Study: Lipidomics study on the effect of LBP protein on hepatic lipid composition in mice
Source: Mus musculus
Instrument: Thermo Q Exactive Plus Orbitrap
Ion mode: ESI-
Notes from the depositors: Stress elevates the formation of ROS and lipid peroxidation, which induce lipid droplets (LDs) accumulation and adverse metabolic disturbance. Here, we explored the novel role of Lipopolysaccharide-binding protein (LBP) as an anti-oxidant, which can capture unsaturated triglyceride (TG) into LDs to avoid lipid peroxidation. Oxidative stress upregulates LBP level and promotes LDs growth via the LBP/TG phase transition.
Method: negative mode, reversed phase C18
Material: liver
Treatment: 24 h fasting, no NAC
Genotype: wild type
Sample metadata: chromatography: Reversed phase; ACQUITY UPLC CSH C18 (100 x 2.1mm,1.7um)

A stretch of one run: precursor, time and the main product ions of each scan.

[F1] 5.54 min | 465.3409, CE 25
strong (>30%): 465.3466
medium (5-30%): 301.2121
weak (<5%): 88.0245 110.9425 234.8665 289.9542 316.2346 400.4491 440.4328

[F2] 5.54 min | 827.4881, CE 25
strong (>30%): 289.2176 301.2367 327.2323 827.4846
medium (5-30%): 119.0453 255.2321 283.2422 334.0569 421.8735 720.5464

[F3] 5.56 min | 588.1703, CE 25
strong (>30%): 303.2338 499.1826 543.1730 588.1722
medium (5-30%): 279.9527 298.0503 301.2150 528.3095 530.1620

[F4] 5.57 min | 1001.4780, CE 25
strong (>30%): 327.2330 865.5046
medium (5-30%): 226.8026 283.2420 301.2140 537.2590
weak (<5%): 91.1267 562.1925

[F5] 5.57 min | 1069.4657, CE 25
strong (>30%): 283.2427 327.2323 865.5033
medium (5-30%): 112.9847 142.0745 159.0869 183.9016 217.1278 231.8994 408.1760 967.1866

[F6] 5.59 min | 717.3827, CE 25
strong (>30%): 115.9196 158.9747
medium (5-30%): 100.9326 233.9726 301.2139 471.7180 595.4908

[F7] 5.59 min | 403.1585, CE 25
strong (>30%): 99.9248 115.9197 116.9274 403.1578
medium (5-30%): 100.9326 110.9419 253.0175 301.2139

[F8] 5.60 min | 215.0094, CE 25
strong (>30%): 215.0094
weak (<5%): 214.9605 215.0480 215.0589 215.1279

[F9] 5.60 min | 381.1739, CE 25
strong (>30%): 381.1739
medium (5-30%): 99.9248 115.9198 116.9276
weak (<5%): 93.0277 100.9247 115.9285 118.9245 123.9825 144.9050 301.2198 337.1833 351.1673 369.1747

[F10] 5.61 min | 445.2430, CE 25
strong (>30%): 361.1520 429.2156
medium (5-30%): 360.1553 445.2476

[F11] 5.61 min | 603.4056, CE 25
strong (>30%): 227.1846 277.1234 301.2123
medium (5-30%): 93.8833 144.9042 311.6767 328.6741

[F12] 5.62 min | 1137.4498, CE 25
strong (>30%): 327.2311 865.5027
medium (5-30%): 133.9558 283.2413 301.2288 803.4588

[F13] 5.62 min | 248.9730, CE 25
strong (>30%): 248.9728
weak (<5%): 112.9845 154.9727 227.2625

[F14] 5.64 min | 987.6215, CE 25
strong (>30%): 533.2720 751.4411 969.6072 987.6254
medium (5-30%): 81.9771 110.9534 140.1082 184.9198 193.1623 205.1593 208.7648 223.9244 228.0642 312.6744 521.2748 739.4389 957.6141

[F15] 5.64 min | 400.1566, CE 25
strong (>30%): 99.9248 115.9199 355.1590 371.8310 378.2503
medium (5-30%): 112.0034

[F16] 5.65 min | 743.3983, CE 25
strong (>30%): 115.9197 158.9745
medium (5-30%): 97.0462 100.9325 110.9445 301.2082 301.2419 399.0706 544.9606

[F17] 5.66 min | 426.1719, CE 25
strong (>30%): 99.9247 115.9198 381.1725
medium (5-30%): 144.9232 301.2399

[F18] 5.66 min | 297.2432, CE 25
strong (>30%): 297.2431
weak (<5%): 83.0488 179.1015

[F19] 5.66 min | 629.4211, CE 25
strong (>30%): 277.1218 301.2141 323.2950
medium (5-30%): 514.8341

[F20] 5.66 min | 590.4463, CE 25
strong (>30%): 590.4454
medium (5-30%): 365.3446
weak (<5%): 75.8828 110.9390 185.9089

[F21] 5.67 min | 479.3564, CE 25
strong (>30%): 479.3564
weak (<5%): 119.8364 119.8448 282.2514 301.2347

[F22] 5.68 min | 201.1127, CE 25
strong (>30%): 201.1127
medium (5-30%): 99.9245 115.9193 139.0755 139.1118 157.0863 183.1026

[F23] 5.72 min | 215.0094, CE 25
strong (>30%): 215.0092
weak (<5%): 214.9598 215.0481 215.0573 215.1276

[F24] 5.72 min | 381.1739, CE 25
strong (>30%): 381.1736
medium (5-30%): 99.9246 115.9195 116.9275
weak (<5%): 100.9248 100.9321 110.9417 212.7532 337.1838 351.1631 369.1741

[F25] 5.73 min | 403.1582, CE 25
strong (>30%): 99.9247 115.9196 116.9277 403.1587
medium (5-30%): 198.9227 222.1329 230.0685 253.0178 301.2235 385.1494

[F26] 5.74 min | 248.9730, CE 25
strong (>30%): 248.9729
medium (5-30%): 112.9846

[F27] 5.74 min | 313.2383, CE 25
strong (>30%): 75.0076 313.2386
medium (5-30%): 102.9106 226.7668 255.2326 269.2106 275.9106 295.2278 301.2292

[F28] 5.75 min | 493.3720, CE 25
strong (>30%): 493.3718
weak (<5%): 144.9119 214.9610 313.1567 381.4180 447.2337

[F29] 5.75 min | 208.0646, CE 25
strong (>30%): 208.0643
weak (<5%): 85.7474 164.1064

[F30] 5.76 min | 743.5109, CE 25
strong (>30%): 279.2330 697.4512
medium (5-30%): 177.1563 275.0914 301.2380 366.2056

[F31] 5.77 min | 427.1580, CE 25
strong (>30%): 99.9245 115.9197 116.9277 427.1575
medium (5-30%): 100.9327 227.0798 255.2328 301.2144 321.1492 370.8339 395.1213 423.1278

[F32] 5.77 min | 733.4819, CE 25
strong (>30%): 110.9400 250.2213 301.2192
medium (5-30%): 185.8486

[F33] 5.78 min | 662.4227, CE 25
strong (>30%): 379.1572 383.1901
medium (5-30%): 124.9798 301.2065 301.2404 504.9347 603.8461

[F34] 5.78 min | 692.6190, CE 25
strong (>30%): 129.9505 172.0520 197.1930 342.6771 632.4880 646.6076

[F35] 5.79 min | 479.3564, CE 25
strong (>30%): 479.3562
weak (<5%): 119.8353 119.8464

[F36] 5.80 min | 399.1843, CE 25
strong (>30%): 399.1844
medium (5-30%): 115.9200 367.1942
weak (<5%): 107.0814 148.9175 194.9231 227.7690 227.7899 301.2179 382.1799 385.2052 395.9144

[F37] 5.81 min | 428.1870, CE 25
strong (>30%): 99.9247 115.9196 383.1897
medium (5-30%): 83.0221 100.9327 116.9278 144.9226 146.0995 160.8923 161.8938 168.0487 290.1479 291.8825 355.8340 384.2073
weak (<5%): 92.9272

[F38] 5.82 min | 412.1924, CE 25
strong (>30%): 115.9196 116.9277 386.2130
medium (5-30%): 99.9249 283.2632 301.2135 366.1872 368.2042 382.1820 412.1915

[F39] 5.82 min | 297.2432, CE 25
strong (>30%): 297.2433
medium (5-30%): 160.9761
weak (<5%): 87.0863 253.2519

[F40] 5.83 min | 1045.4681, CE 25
strong (>30%): 303.2330 327.2328 841.5021
medium (5-30%): 110.9403 226.8796 229.2808 283.2421 301.2144

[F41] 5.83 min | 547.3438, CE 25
strong (>30%): 479.3573

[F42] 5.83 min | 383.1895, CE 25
strong (>30%): 383.1894
medium (5-30%): 116.9275
weak (<5%): 99.9247 100.9326 115.9196 339.1989 353.1798 371.1891

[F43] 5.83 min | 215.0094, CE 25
strong (>30%): 215.0093
weak (<5%): 215.0484 215.0588 215.1272

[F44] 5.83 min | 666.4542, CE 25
strong (>30%): 383.1894
medium (5-30%): 116.9275

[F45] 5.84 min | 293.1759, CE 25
strong (>30%): 221.1542 236.1050 293.1784
medium (5-30%): 193.1588 220.1462
weak (<5%): 249.1861

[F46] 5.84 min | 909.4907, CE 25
strong (>30%): 303.2328 327.2327 841.5023
medium (5-30%): 259.2432 283.2426 301.2216
weak (<5%): 152.9954

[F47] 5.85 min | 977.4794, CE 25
strong (>30%): 303.2333 327.2334 841.5027
medium (5-30%): 190.9181 228.8488 283.2443 301.2089 329.2486

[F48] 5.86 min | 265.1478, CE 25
strong (>30%): 265.1477
medium (5-30%): 96.9590

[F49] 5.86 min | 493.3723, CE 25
strong (>30%): 493.3719
weak (<5%): 288.9344 447.2365 465.2479

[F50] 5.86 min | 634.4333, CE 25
strong (>30%): 119.0341 235.7946 239.8853 278.8270 301.2391 316.9896 438.3849 532.9984 598.1270

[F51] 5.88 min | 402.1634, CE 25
strong (>30%): 402.1635
medium (5-30%): 118.8986 366.1866
weak (<5%): 99.9247 110.9349 115.9193 116.9274 135.9012 227.0208

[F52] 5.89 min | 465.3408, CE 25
strong (>30%): 465.3448
medium (5-30%): 397.2436
weak (<5%): 96.9591 138.0251 158.9781 183.8603 192.9279 213.1886 301.2159 369.2491

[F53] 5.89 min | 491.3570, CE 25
strong (>30%): 491.3569
medium (5-30%): 301.2246
weak (<5%): 235.0983

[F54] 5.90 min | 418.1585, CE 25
strong (>30%): 301.2123 383.1885
medium (5-30%): 116.9276 134.8939 172.1164 203.1018 267.9616

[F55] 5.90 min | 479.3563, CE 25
strong (>30%): 479.3562
weak (<5%): 119.8356

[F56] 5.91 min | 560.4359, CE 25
strong (>30%): 560.4357
weak (<5%): 122.9509 140.1059 140.1162 194.0947 288.9371 296.9965 500.3377

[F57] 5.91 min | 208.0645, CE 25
strong (>30%): 208.0644
weak (<5%): 79.9560 95.9690 103.9193 133.1318 163.9852 164.1072

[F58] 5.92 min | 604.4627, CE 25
strong (>30%): 604.4617
weak (<5%): 112.9841 121.9050 151.1119 214.2219 230.0769 248.9586 344.9149 350.2368 352.2366 392.2492 536.3794

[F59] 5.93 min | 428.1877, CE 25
strong (>30%): 99.9247 115.9196 383.1894
medium (5-30%): 100.9326 116.9275 118.8988 144.9227 392.2019
weak (<5%): 301.2392

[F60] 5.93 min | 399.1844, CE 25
strong (>30%): 399.1845
medium (5-30%): 115.9194 148.9176 194.9230 367.1942
weak (<5%): 92.9275 110.9532 184.9597 226.7592 226.7831 301.2042 301.2366

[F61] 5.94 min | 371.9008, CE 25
strong (>30%): 81.5459 126.9231 134.0221 162.4733 231.3965

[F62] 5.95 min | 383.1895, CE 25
strong (>30%): 383.1894
medium (5-30%): 116.9275
weak (<5%): 99.9247 100.9323 115.9196 339.1971 353.1798 371.1894

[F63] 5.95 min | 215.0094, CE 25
strong (>30%): 215.0093
weak (<5%): 214.9609 215.0482 215.0585 215.1275
